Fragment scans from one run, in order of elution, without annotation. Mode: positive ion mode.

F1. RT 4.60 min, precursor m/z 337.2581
[57.0741, 98]; [59.0620, 124]; [126.0880, 73]; [143.1168, 77]; [195.0395, 203]; [201.0536, 275]; [216.9442, 95]; [235.1445, 198]; [237.0865, 299]; [238.0818, 200]; [241.1940, 50]; [277.0348, 996]; [279.0964, 1000]

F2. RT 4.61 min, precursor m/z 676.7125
[303.3054, 63]; [304.3087, 61]; [321.3155, 127]; [322.3196, 121]; [338.3425, 1000]; [339.3463, 975]

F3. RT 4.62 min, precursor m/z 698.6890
[360.3245, 1000]; [361.3278, 1000]

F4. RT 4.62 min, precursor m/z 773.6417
[184.0733, 99]; [376.2931, 82]; [394.3066, 40]; [419.3200, 35]; [436.3096, 1000]; [755.5340, 49]; [773.6423, 598]

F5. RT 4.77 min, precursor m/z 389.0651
[116.9680, 322]; [134.9787, 43]; [195.0359, 1000]; [371.0553, 173]; [389.0658, 55]

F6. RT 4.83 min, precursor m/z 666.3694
[223.0546, 28]; [279.1227, 28]; [295.1223, 31]; [433.1505, 35]; [453.1280, 63]; [509.1773, 99]; [509.2073, 24]; [565.2565, 25]; [621.3121, 764]; [666.3713, 1000]

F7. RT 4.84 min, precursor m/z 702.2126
[207.0323, 48]; [223.0633, 138]; [266.9996, 142]; [281.0502, 195]; [284.3312, 58]; [297.0803, 87]; [341.0190, 288]; [355.0701, 714]; [359.0287, 39]; [371.1017, 651]; [429.0897, 492]; [445.1216, 414]; [667.1755, 145]; [702.2145, 1000]

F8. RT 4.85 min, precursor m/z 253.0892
[59.0626, 416]; [116.9684, 744]; [134.9777, 62]; [195.0360, 1000]; [253.0890, 100]

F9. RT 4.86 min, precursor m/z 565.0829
[195.0356, 266]; [311.0019, 62]; [329.0064, 115]; [371.0544, 1000]; [565.0894, 70]

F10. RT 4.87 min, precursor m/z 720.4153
[100.1140, 107]; [125.0026, 12]; [184.0725, 187]; [184.0944, 13]; [185.0769, 20]; [284.3316, 33]; [535.4734, 121]; [548.4735, 22]; [605.5595, 49]; [621.3013, 29]; [621.3197, 24]; [661.4302, 16]; [702.5549, 22]; [720.4197, 1000]

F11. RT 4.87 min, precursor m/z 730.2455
[184.0722, 148]; [284.3301, 32]; [355.0815, 47]; [371.1068, 12]; [446.9960, 13]; [589.4872, 99]; [712.5123, 67]; [730.2449, 1000]

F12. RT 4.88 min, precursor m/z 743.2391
[59.0620, 167]; [560.5044, 26]; [601.4649, 7]; [602.4500, 13]; [683.5668, 29]; [725.4717, 22]; [725.4938, 54]; [743.2356, 1000]

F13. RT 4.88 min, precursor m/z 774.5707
[184.0733, 193]; [284.3361, 6]; [585.5057, 10]; [615.4887, 17]; [756.5089, 17]; [756.5555, 126]; [772.1252, 7]; [774.5629, 1000]

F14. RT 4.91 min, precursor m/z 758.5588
[121.1034, 11]; [184.0736, 174]; [339.2918, 15]; [368.3567, 30]; [429.0870, 21]; [503.1001, 18]; [573.4883, 287]; [598.4800, 10]; [599.5052, 125]; [617.5090, 30]; [617.5422, 12]; [722.5157, 24]; [740.5225, 140]; [758.5681, 1000]

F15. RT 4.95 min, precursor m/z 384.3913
[59.0625, 308]; [149.0226, 78]; [282.3181, 200]; [285.0378, 72]; [288.9332, 64]; [296.3319, 85]; [298.3076, 86]; [336.3640, 64]; [342.3392, 177]; [366.3340, 45]; [366.3742, 1000]; [367.2193, 74]; [367.2664, 55]; [367.3559, 57]

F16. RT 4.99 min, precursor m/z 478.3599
[116.9679, 167]; [134.9788, 32]; [195.0359, 1000]; [284.3317, 396]; [478.3602, 214]

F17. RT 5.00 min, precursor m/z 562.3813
[116.9675, 82]; [195.0363, 1000]; [279.0928, 383]; [284.3303, 386]; [368.3519, 412]; [368.3903, 49]; [368.4204, 51]; [562.3884, 283]

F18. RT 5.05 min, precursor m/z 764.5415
[184.0735, 35]; [311.2571, 801]; [313.2732, 79]; [337.2749, 73]; [339.2888, 1000]; [575.4955, 180]; [623.5033, 87]; [729.5060, 99]; [747.5167, 374]; [764.5393, 515]

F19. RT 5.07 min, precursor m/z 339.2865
[67.0578, 62]; [98.9756, 99]; [100.1120, 86]; [158.9968, 305]; [177.0091, 57]; [195.0319, 59]; [219.0161, 173]; [219.0495, 143]; [219.0664, 109]; [247.2402, 68]; [256.9630, 121]; [265.2595, 70]; [279.1079, 72]; [339.2852, 1000]

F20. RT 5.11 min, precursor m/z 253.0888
[59.0628, 469]; [88.9376, 34]; [114.9536, 34]; [116.9686, 849]; [134.9794, 53]; [195.0362, 1000]; [253.0913, 95]

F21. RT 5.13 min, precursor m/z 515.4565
[59.0624, 399]; [100.1141, 14]; [195.0370, 202]; [237.0734, 64]; [237.0840, 159]; [321.3186, 49]; [479.4629, 90]; [515.4573, 1000]

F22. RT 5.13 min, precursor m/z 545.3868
[59.0621, 106]; [88.0751, 25]; [116.9674, 13]; [195.0366, 17]; [312.2581, 21]; [365.1480, 23]; [380.9948, 93]; [510.3336, 27]; [545.3889, 1000]

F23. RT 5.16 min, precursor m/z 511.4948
[59.0625, 264]; [195.0347, 40]; [198.1891, 40]; [317.1798, 50]; [354.1571, 40]; [390.9648, 42]; [453.4422, 158]; [511.4955, 1000]

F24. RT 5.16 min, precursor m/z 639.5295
[59.0606, 213]; [59.0697, 45]; [88.0742, 41]; [195.0386, 144]; [284.3396, 25]; [285.3401, 149]; [339.2862, 162]; [340.2931, 81]; [604.4330, 144]; [604.5394, 289]; [639.5334, 1000]

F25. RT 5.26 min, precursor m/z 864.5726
[313.2703, 53]; [363.2909, 159]; [365.3044, 703]; [385.2738, 479]; [387.2890, 137]; [389.3001, 33]; [587.5031, 1000]; [675.5274, 81]; [697.5204, 39]; [806.5288, 34]; [806.5764, 58]; [829.5350, 165]; [847.5372, 534]; [864.5641, 555]

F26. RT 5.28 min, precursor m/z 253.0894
[59.0628, 425]; [88.9368, 30]; [116.9683, 742]; [134.9782, 64]; [195.0367, 1000]; [253.0914, 85]

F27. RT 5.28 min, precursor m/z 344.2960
[152.0611, 12]; [153.0686, 11]; [179.9892, 9]; [215.0221, 15]; [230.1546, 8]; [244.1655, 14]; [251.0473, 9]; [312.2455, 9]; [314.2509, 12]; [327.0796, 185]; [327.1990, 25]; [328.2645, 110]; [329.2715, 27]; [344.2945, 1000]

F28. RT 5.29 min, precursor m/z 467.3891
[100.1120, 23]; [116.9696, 17]; [195.0289, 35]; [255.0057, 22]; [273.0152, 63]; [273.2047, 15]; [284.2871, 23]; [368.3810, 205]; [368.3944, 191]; [368.4145, 26]; [372.9753, 35]; [407.3043, 27]; [449.0255, 19]; [467.3835, 1000]

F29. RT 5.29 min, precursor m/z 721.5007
[184.0710, 316]; [185.0793, 42]; [229.1608, 35]; [313.2638, 96]; [527.3907, 71]; [549.4868, 1000]; [606.5563, 114]

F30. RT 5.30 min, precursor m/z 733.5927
[184.0738, 654]; [185.0760, 50]; [675.5369, 1000]

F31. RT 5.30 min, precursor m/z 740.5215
[184.0732, 154]; [313.2695, 114]; [549.4884, 249]; [550.4927, 192]; [551.4950, 980]; [597.4900, 98]; [599.4974, 56]; [599.5177, 47]; [723.5071, 100]; [740.5240, 1000]

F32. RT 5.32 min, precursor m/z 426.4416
[59.0625, 416]; [100.1121, 122]; [149.0213, 55]; [282.3138, 38]; [283.3253, 51]; [284.2969, 65]; [368.3904, 576]; [370.3608, 59]; [381.3120, 33]; [408.3920, 34]; [408.4522, 86]; [409.3643, 98]; [409.4074, 46]; [426.4454, 1000]

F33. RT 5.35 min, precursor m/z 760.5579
[184.0727, 139]; [575.5022, 1000]; [619.4716, 60]; [702.5076, 91]; [702.5608, 34]

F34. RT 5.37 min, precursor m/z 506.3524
[116.9684, 161]; [195.0363, 1000]; [312.3277, 116]; [405.3067, 45]; [506.3591, 172]

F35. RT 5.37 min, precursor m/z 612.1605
[207.0339, 113]; [223.0644, 409]; [225.0407, 52]; [267.0003, 101]; [281.0517, 917]; [297.0837, 671]; [299.0598, 251]; [313.2641, 70]; [355.0714, 1000]; [371.1059, 68]; [373.0779, 122]; [577.4543, 85]; [595.1393, 291]; [612.1636, 343]

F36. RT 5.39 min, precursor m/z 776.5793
[184.0733, 178]; [185.0779, 7]; [195.0368, 9]; [450.2945, 8]; [504.3658, 8]; [522.3539, 32]; [548.2681, 7]; [576.5099, 6]; [587.4978, 53]; [593.4508, 14]; [718.5341, 18]; [758.5625, 9]; [774.0850, 12]; [776.5792, 1000]

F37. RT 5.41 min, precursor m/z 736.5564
[184.0718, 230]; [311.2585, 75]; [549.4957, 34]; [551.4890, 88]; [595.4673, 782]; [678.5049, 1000]

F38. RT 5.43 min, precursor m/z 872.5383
[184.0737, 145]; [678.5054, 1000]; [872.5382, 309]

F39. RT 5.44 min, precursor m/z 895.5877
[184.0726, 183]; [283.0201, 46]; [635.4937, 33]; [701.5558, 1000]

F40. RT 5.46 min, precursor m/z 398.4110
[59.0625, 1000]; [149.0251, 44]; [282.3181, 43]; [340.3575, 202]; [356.3439, 35]; [380.3437, 39]; [398.4074, 385]

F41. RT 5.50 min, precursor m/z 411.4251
[149.0225, 47]; [195.0361, 31]; [217.0169, 1000]; [232.9836, 47]; [352.3663, 45]; [411.4260, 161]

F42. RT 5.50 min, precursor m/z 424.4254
[59.0624, 1000]; [239.1501, 59]; [304.2991, 34]; [322.3118, 485]; [338.3343, 33]; [340.3127, 43]; [364.2515, 38]; [366.3894, 54]; [407.3410, 36]; [424.4273, 468]

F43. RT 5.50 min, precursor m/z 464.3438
[141.1639, 40]; [149.0244, 82]; [165.0916, 80]; [195.0364, 70]; [236.2369, 101]; [270.3150, 1000]; [289.1783, 31]; [429.3700, 567]; [446.3723, 38]; [447.3493, 176]; [447.3770, 40]; [464.3428, 120]

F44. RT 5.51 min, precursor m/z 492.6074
[100.1130, 438]; [165.0860, 130]; [195.1232, 141]; [251.0491, 414]; [298.3466, 262]; [307.1096, 719]; [363.1663, 666]; [363.1964, 129]; [419.2473, 207]; [429.3750, 140]; [447.3429, 285]; [447.3678, 143]; [475.3025, 1000]; [492.6014, 711]

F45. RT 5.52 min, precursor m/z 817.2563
[59.0626, 99]; [339.2891, 132]; [340.2935, 91]; [363.2894, 84]; [364.2943, 75]; [601.5216, 11]; [626.5345, 22]; [627.5334, 31]; [628.5348, 56]; [759.5609, 15]; [782.5510, 27]; [800.5413, 38]; [800.5668, 24]; [817.2555, 1000]

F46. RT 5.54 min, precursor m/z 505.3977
[59.0627, 300]; [310.3521, 14]; [391.3496, 11]; [505.3964, 1000]

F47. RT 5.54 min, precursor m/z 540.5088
[59.0628, 292]; [89.0591, 10]; [133.0838, 37]; [177.1140, 50]; [195.0337, 109]; [236.2343, 41]; [327.2045, 215]; [346.3326, 50]; [372.9703, 21]; [424.4214, 22]; [464.4338, 35]; [482.4654, 35]; [523.4162, 135]; [540.5105, 1000]

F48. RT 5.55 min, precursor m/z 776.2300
[223.0638, 80]; [267.0002, 80]; [281.0500, 224]; [297.0831, 78]; [341.0186, 184]; [355.0703, 513]; [371.1009, 503]; [415.0343, 40]; [429.0893, 262]; [445.1214, 249]; [503.1078, 192]; [519.1373, 58]; [741.1948, 189]; [776.2328, 1000]

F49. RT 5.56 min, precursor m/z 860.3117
[100.1129, 117]; [184.0735, 185]; [185.0794, 27]; [518.4972, 30]; [536.5038, 46]; [625.5381, 45]; [626.5270, 64]; [677.5638, 40]; [726.5128, 33]; [800.5411, 32]; [802.5965, 73]; [802.6351, 63]; [842.5815, 59]; [860.3073, 1000]

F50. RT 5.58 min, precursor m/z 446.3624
[57.0719, 35]; [71.0516, 94]; [87.0263, 54]; [89.0071, 107]; [107.0168, 131]; [141.1666, 46]; [159.0471, 44]; [253.2850, 50]; [359.2988, 1000]; [405.3109, 56]; [411.3704, 38]; [429.3370, 401]; [429.4076, 40]; [446.3662, 364]

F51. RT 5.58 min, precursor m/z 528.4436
[83.0842, 66]; [100.1135, 563]; [237.2430, 67]; [334.2087, 106]; [334.3519, 79]; [339.3030, 53]; [493.4216, 64]; [511.3860, 130]; [511.5074, 65]; [528.4430, 1000]

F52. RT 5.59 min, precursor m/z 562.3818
[116.9675, 85]; [195.0360, 1000]; [368.3539, 109]; [562.3799, 154]

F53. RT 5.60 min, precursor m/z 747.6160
[184.0726, 359]; [689.5554, 1000]

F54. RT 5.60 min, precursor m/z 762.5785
[184.0737, 213]; [704.5212, 1000]; [762.5746, 241]

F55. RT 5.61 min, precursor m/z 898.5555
[184.0735, 123]; [704.5210, 1000]; [898.5494, 231]

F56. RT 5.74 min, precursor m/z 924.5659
[184.0735, 114]; [730.5363, 1000]; [924.5659, 221]

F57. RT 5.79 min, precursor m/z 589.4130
[59.0628, 219]; [261.2193, 12]; [313.2666, 17]; [313.2924, 57]; [314.2766, 60]; [314.7434, 13]; [395.0778, 20]; [533.3486, 355]; [536.4777, 60]; [554.4429, 35]; [571.4906, 12]; [572.5032, 24]; [589.4155, 1000]

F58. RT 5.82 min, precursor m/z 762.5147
[184.0734, 47]; [577.5190, 1000]; [621.4873, 970]; [704.5213, 119]; [762.5130, 856]

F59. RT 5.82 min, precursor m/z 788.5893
[184.0737, 182]; [603.5350, 205]; [730.5375, 1000]; [788.5907, 219]

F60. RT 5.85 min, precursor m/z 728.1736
[125.0007, 33]; [184.0735, 1000]; [185.0770, 57]; [542.4902, 72]; [569.4554, 42]; [587.5113, 35]; [666.4922, 122]; [693.4451, 31]; [703.5767, 190]; [704.5294, 48]; [718.5334, 56]; [719.5304, 72]; [725.5623, 300]

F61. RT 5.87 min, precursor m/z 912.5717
[184.0734, 116]; [718.5386, 1000]; [912.5654, 277]

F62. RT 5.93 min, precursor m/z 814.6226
[184.0736, 150]; [627.5331, 52]; [628.5363, 80]; [629.5410, 417]; [756.5533, 1000]

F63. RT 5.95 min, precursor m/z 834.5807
[184.0735, 218]; [207.9966, 76]; [563.3587, 46]; [627.5321, 32]; [647.4429, 34]; [649.5203, 101]; [675.4465, 26]; [675.4953, 21]; [676.4589, 96]; [692.4462, 31]; [747.4854, 24]; [752.5170, 87]; [776.5729, 149]; [834.5807, 1000]

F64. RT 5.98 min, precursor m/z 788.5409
[184.0734, 258]; [603.5333, 1000]; [647.5023, 617]; [730.5364, 768]; [788.5319, 624]

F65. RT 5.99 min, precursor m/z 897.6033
[184.0733, 190]; [703.5728, 1000]; [897.5999, 204]

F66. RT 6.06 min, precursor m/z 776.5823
[184.0729, 235]; [591.5338, 244]; [635.5029, 252]; [718.5374, 407]; [776.5751, 1000]

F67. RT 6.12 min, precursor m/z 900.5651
[184.0729, 124]; [706.5371, 1000]; [900.5641, 262]

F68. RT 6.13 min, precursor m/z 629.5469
[264.2334, 17]; [312.2653, 14]; [313.2768, 60]; [314.2773, 78]; [337.2776, 29]; [339.2898, 44]; [340.2951, 35]; [340.3116, 17]; [341.3047, 15]; [356.3009, 23]; [576.5056, 218]; [594.5166, 137]; [612.5387, 20]; [629.5485, 1000]

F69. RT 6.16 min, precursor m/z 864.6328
[184.0728, 124]; [522.5215, 132]; [540.5330, 300]; [628.5350, 113]; [679.5643, 36]; [765.5178, 32]; [804.4992, 40]; [806.5663, 1000]; [864.6295, 489]

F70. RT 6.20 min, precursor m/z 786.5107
[164.0090, 22]; [184.0738, 617]; [185.0769, 52]; [186.0813, 47]; [341.3025, 37]; [601.5181, 229]; [623.5161, 27]; [627.5372, 39]; [645.4883, 287]; [728.5559, 81]; [743.4589, 103]; [768.5489, 75]; [784.0565, 31]; [786.5040, 1000]

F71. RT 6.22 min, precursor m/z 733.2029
[86.0979, 35]; [125.0003, 77]; [184.0737, 1000]; [185.0764, 267]; [731.2047, 69]

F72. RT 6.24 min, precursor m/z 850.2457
[223.0623, 33]; [266.9989, 40]; [281.0514, 88]; [297.0829, 30]; [341.0178, 99]; [355.0694, 355]; [371.1016, 279]; [429.0884, 150]; [445.1201, 171]; [503.1068, 53]; [519.1403, 33]; [577.1257, 25]; [815.2128, 125]; [850.2468, 1000]

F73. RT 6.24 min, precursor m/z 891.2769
[59.0626, 43]; [184.0741, 38]; [341.3037, 84]; [342.3101, 84]; [343.3138, 40]; [629.5496, 294]; [630.5539, 512]; [631.5555, 1000]; [831.5280, 159]; [832.5809, 36]; [833.5421, 56]; [833.5861, 239]; [891.2762, 508]

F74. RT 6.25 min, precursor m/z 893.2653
[59.0622, 155]; [184.0713, 136]; [552.5359, 157]; [616.5431, 201]; [631.5484, 183]; [632.5559, 120]; [632.5716, 183]; [633.5596, 439]; [794.5603, 277]; [806.5225, 135]; [806.5646, 1000]; [835.6081, 394]; [876.6460, 160]; [893.2647, 569]

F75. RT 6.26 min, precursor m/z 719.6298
[184.0735, 1000]; [185.0762, 322]; [186.0777, 122]; [701.5865, 37]

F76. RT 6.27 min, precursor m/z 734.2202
[124.9999, 50]; [184.0732, 1000]; [185.0762, 339]; [186.0780, 117]

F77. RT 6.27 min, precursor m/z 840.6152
[184.0729, 127]; [655.5631, 181]; [699.5339, 32]; [782.5687, 1000]; [840.6167, 395]

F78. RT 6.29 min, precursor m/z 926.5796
[184.0731, 111]; [732.5523, 1000]; [926.5815, 195]

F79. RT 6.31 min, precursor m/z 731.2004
[184.0726, 1000]; [185.0764, 83]

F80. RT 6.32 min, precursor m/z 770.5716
[184.0731, 301]; [579.5336, 45]; [580.5366, 64]; [581.5399, 306]; [627.5336, 16]; [753.5506, 25]; [768.0955, 9]; [770.5660, 1000]

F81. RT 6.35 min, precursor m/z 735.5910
[124.9993, 30]; [184.0736, 1000]; [185.0766, 446]; [186.0777, 339]; [187.0807, 47]; [720.5516, 69]; [721.5560, 59]; [732.5510, 85]; [733.2074, 52]; [733.5539, 63]

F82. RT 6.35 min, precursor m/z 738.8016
[184.0740, 187]; [185.0788, 55]; [186.0783, 59]; [313.2766, 82]; [555.4937, 38]; [575.5106, 157]; [597.4813, 1000]; [679.4604, 67]; [695.4406, 51]; [695.4651, 75]; [720.5734, 81]; [721.5616, 86]; [722.5607, 43]; [732.5452, 69]

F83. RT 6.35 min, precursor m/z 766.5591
[184.0728, 155]; [581.5411, 87]; [623.5002, 85]; [624.5040, 141]; [625.5104, 1000]; [732.5507, 244]; [733.5534, 198]; [758.5656, 114]

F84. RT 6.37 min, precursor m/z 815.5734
[341.3042, 56]; [342.3075, 43]; [629.5493, 117]; [630.5527, 1000]; [674.5192, 133]

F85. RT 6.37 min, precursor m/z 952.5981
[184.0733, 102]; [758.5682, 1000]; [952.5964, 208]

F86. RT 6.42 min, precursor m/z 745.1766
[184.0734, 1000]; [185.0766, 104]; [313.2728, 31]; [599.5034, 271]; [600.5018, 38]; [601.5092, 31]; [602.5126, 51]; [603.5171, 81]; [604.5227, 80]; [732.5535, 612]; [733.5560, 104]; [734.5593, 32]; [740.5209, 332]; [741.5229, 39]

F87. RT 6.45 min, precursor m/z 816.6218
[184.0732, 148]; [631.5591, 59]; [758.5681, 1000]; [816.6201, 169]

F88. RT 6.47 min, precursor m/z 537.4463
[250.2524, 54]; [262.2529, 311]; [263.2556, 327]; [264.2661, 52]; [265.2679, 42]; [280.2621, 43]; [281.2679, 45]; [283.2275, 53]; [311.2568, 40]; [489.4909, 44]; [501.4878, 116]; [519.4382, 45]; [519.4951, 1000]

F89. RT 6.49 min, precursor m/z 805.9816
[184.0727, 327]; [185.0774, 36]; [649.5139, 129]; [745.2180, 32]; [746.5735, 66]; [747.5665, 1000]; [784.5885, 59]; [785.5811, 67]

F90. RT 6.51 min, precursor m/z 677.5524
[184.0713, 395]; [186.0782, 34]; [269.2268, 41]; [313.2703, 44]; [338.2783, 15]; [339.2967, 46]; [388.2953, 33]; [642.5153, 253]; [660.5139, 43]; [677.5486, 1000]

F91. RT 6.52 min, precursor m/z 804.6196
[184.0726, 184]; [746.5677, 1000]; [804.6119, 349]

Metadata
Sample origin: Homo sapiens
Sample: method: positive mode QTOF; material: cultured liver cells; strain: Huh-7
Study: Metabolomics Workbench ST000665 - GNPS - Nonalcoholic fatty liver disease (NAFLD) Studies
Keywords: Metabolomics Workbench, ST000665, MS analysis
